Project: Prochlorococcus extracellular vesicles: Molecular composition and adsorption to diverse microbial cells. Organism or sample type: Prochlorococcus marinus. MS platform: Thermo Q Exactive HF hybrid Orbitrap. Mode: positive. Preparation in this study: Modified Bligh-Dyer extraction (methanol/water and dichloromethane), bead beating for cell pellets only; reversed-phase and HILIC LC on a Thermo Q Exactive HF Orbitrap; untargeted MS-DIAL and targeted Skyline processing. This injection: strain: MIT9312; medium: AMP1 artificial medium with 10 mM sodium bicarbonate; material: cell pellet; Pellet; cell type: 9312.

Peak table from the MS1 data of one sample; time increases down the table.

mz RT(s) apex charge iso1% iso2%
336.002 845 1.7e5 - - -
161.970 845 1.4e5 - - -
345.989 845 1.1e5 - - -
483.898 845 1.1e5 - - -
577.973 845 1.1e5 - - -
596.996 845 9.8e4 - - -
678.887 845 9.2e4 - - -
321.984 845 9.0e4 - - -
508.052 845 8.4e4 - - -
135.032 845 7.4e4 - - -
134.027 845 5.9e4 - - -
683.830 845 5.6e4 - - -
370.939 845 5.5e4 - - -
369.955 845 5.5e4 - - -
135.024 846 3.0e5 - - -
495.870 846 1.9e5 - - -
247.025 846 1.1e5 - - -
261.997 846 9.6e4 - - -
423.997 846 6.3e4 - - -
220.024 846 5.6e4 - - -
280.958 846 5.5e4 - - -
179.010 847 9.7e4 - - -
881.487 847 7.5e4 - - -
137.983 848 2.4e5 - - -
261.005 848 1.2e5 - - -
393.057 848 1.1e5 - - -
266.042 848 1.1e5 - - -
260.053 848 7.9e4 - - -
623.045 848 7.7e4 - - -
512.897 848 6.3e4 - - -
171.076 848 5.9e4 - - -
725.956 848 5.8e4 - - -
284.053 849 1.3e5 - - -
541.937 849 1.2e5 - - -
168.065 849 8.9e4 - - -
99.045 849 7.3e4 - - -
140.011 850 5.2e5 - - -
207.005 850 3.6e5 - - -
98.985 850 3.2e5 - - -
495.968 850 2.7e5 1 22 26
421.902 850 1.7e5 - - -
109.029 850 1.5e5 - - -
610.962 850 1.3e5 - - -
585.878 850 1.1e5 - - -
422.000 851 3.9e5 1 22 -
283.019 852 2.4e5 - - -
94.547 852 1.1e5 - - -
270.279 853 2.1e5 - - -
391.285 853 1.1e5 - - -
223.005 855 7.9e4 - - -
290.098 855 6.6e4 - - -
263.087 856 1.8e5 - - -
340.081 856 1.7e5 - - -
110.060 856 1.2e5 - - -
268.014 857 3.9e5 - - -
203.998 857 2.8e5 - - -
338.342 857 2.1e5 - - -
509.952 857 6.1e4 - - -
500.924 857 5.8e4 - - -
353.937 858 1.0e5 - - -
126.055 859 1.1e5 - - -
183.965 859 9.7e4 - - -
276.196 860 1.8e5 - - -
540.852 860 1.1e5 - - -
212.164 860 5.6e4 - - -
516.851 861 8.4e4 - - -
499.824 861 8.3e4 - - -
590.090 862 1.3e5 - - -
391.094 862 8.0e4 - - -
324.943 862 6.8e4 - - -
309.041 862 5.7e4 - - -
587.453 862 5.4e4 - - -
312.041 863 5.2e5 - - -
444.032 863 1.2e5 - - -
142.938 863 8.7e4 - - -
142.120 863 7.0e4 - - -
475.837 863 6.3e4 - - -
143.120 863 5.7e4 - - -
404.987 864 1.3e5 1 42 -
322.946 865 3.2e5 - - -
281.920 865 6.9e4 - - -
444.880 866 6.8e4 - - -
401.869 866 6.5e4 - - -
365.958 866 6.5e4 - - -
259.093 866 5.5e4 - - -
354.043 868 7.2e4 - - -
447.930 868 5.6e4 - - -
224.979 869 5.1e5 1 12 17
363.960 869 1.7e5 1 27 -
384.934 869 1.6e5 - - -
442.883 869 1.3e5 1 41 -
365.059 869 7.1e4 - - -
284.004 870 4.8e5 1 26 31
348.967 870 1.9e5 1 30 36
324.033 870 1.5e5 - - -
327.994 870 1.2e5 1 29 -
266.006 870 1.2e5 - - -
427.095 870 8.0e4 - - -
344.916 870 7.4e4 - - -
113.108 870 6.3e4 - - -
